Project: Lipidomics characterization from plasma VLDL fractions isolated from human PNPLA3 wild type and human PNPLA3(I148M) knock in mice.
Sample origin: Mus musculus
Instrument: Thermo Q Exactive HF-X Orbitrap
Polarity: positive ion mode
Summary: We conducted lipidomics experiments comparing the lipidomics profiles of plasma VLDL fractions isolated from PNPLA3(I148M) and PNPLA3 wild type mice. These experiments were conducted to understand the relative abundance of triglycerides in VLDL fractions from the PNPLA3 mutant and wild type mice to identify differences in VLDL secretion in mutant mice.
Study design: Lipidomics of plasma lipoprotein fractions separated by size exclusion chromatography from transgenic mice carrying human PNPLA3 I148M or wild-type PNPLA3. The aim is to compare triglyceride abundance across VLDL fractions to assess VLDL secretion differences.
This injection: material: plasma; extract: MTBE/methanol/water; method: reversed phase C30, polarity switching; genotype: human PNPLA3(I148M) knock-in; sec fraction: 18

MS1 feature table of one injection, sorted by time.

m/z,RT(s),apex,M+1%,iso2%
297.167,1175,1.7e5,-,-
420.332,1175,1.4e5,-,-
279.144,1175,1.2e5,-,-
258.156,1175,1.2e5,-,-
267.143,1175,1.1e5,-,-
513.420,1175,1.1e5,-,-
785.688,1176,1.6e5,-,-
592.567,1176,1.1e5,-,-
349.234,1176,1.1e5,-,-
997.726,1177,2.4e5,-,-
293.270,1177,1.8e5,-,-
210.085,1177,1.3e5,-,-
429.319,1177,1.2e5,-,-
413.324,1177,1.2e5,-,-
243.019,1177,1.4e5,-,-
407.335,1177,1.4e5,-,-
235.192,1177,1.4e5,-,-
406.293,1177,1.4e5,-,-
251.125,1177,1.3e5,-,-
564.555,1177,1.2e5,-,-
333.240,1177,1.1e5,-,-
315.122,1177,1.0e5,-,-
301.126,1178,1.4e5,-,-
816.709,1179,3.0e5,70,-
265.132,1179,1.4e5,-,-
224.897,1179,1.3e5,-,-
821.663,1179,1.3e5,-,-
230.175,1179,1.1e5,-,-
323.183,1180,1.8e5,-,-
688.521,1180,1.5e5,-,-
295.224,1180,1.3e5,-,-
897.695,1181,2.0e5,58,-
241.070,1181,1.6e5,-,-
231.120,1183,2.3e5,-,-
221.176,1183,2.0e5,-,-
263.149,1183,2.0e5,-,-
309.167,1183,1.5e5,-,-
335.978,1183,1.4e5,-,-
293.172,1183,1.3e5,-,-
262.113,1183,1.3e5,-,-
277.202,1183,1.2e5,-,-
541.451,1183,1.2e5,-,-
444.324,1183,1.2e5,-,-
272.155,1184,3.0e5,-,-
633.631,1184,2.7e5,-,-
309.203,1184,2.0e5,-,-
226.130,1184,1.7e5,-,-
261.196,1184,1.5e5,-,-
430.364,1184,1.5e5,-,-
279.158,1184,1.4e5,-,-
392.288,1184,1.4e5,-,-
307.188,1184,1.4e5,-,-
373.183,1184,1.4e5,-,-
294.228,1184,1.2e5,-,-
743.677,1184,1.2e5,-,-
354.285,1184,1.1e5,-,-
345.188,1184,2.3e5,-,-
457.277,1184,2.2e5,-,-
761.672,1184,1.7e5,-,-
240.171,1184,1.6e5,-,-
244.140,1184,1.6e5,-,-
801.495,1184,1.5e5,-,-
341.157,1184,1.4e5,-,-
297.203,1184,1.3e5,-,-
216.146,1184,1.2e5,-,-
689.693,1184,1.2e5,-,-
211.169,1184,1.1e5,-,-
680.579,1185,3.1e5,-,-
477.478,1185,1.3e5,-,-
278.269,1185,1.2e5,-,-
413.324,1185,1.1e5,-,-
814.715,1186,1.7e5,-,-
261.242,1186,1.4e5,-,-
212.176,1186,1.3e5,-,-
312.202,1186,1.1e5,-,-
973.727,1188,3.9e5,66,-
210.160,1188,2.5e5,-,-
302.234,1188,1.5e5,-,-
243.182,1188,1.5e5,-,-
320.256,1188,1.4e5,-,-
466.375,1188,1.2e5,-,-
947.775,1189,1.2e5,-,-
378.321,1190,1.6e5,-,-
265.132,1190,1.5e5,-,-
766.718,1190,1.5e5,-,-
740.702,1190,1.4e5,-,-
321.264,1190,1.4e5,-,-
259.152,1190,1.2e5,-,-
279.181,1191,2.2e5,-,-
351.330,1191,2.2e5,-,-
647.627,1191,1.8e5,-,-
994.787,1191,1.7e5,-,-
282.117,1191,1.7e5,-,-
340.332,1191,1.7e5,-,-
751.633,1191,1.6e5,-,-
452.358,1191,1.5e5,-,-
207.149,1191,1.5e5,-,-
264.181,1191,1.1e5,-,-
230.248,1191,1.4e5,-,-
216.159,1191,1.3e5,-,-
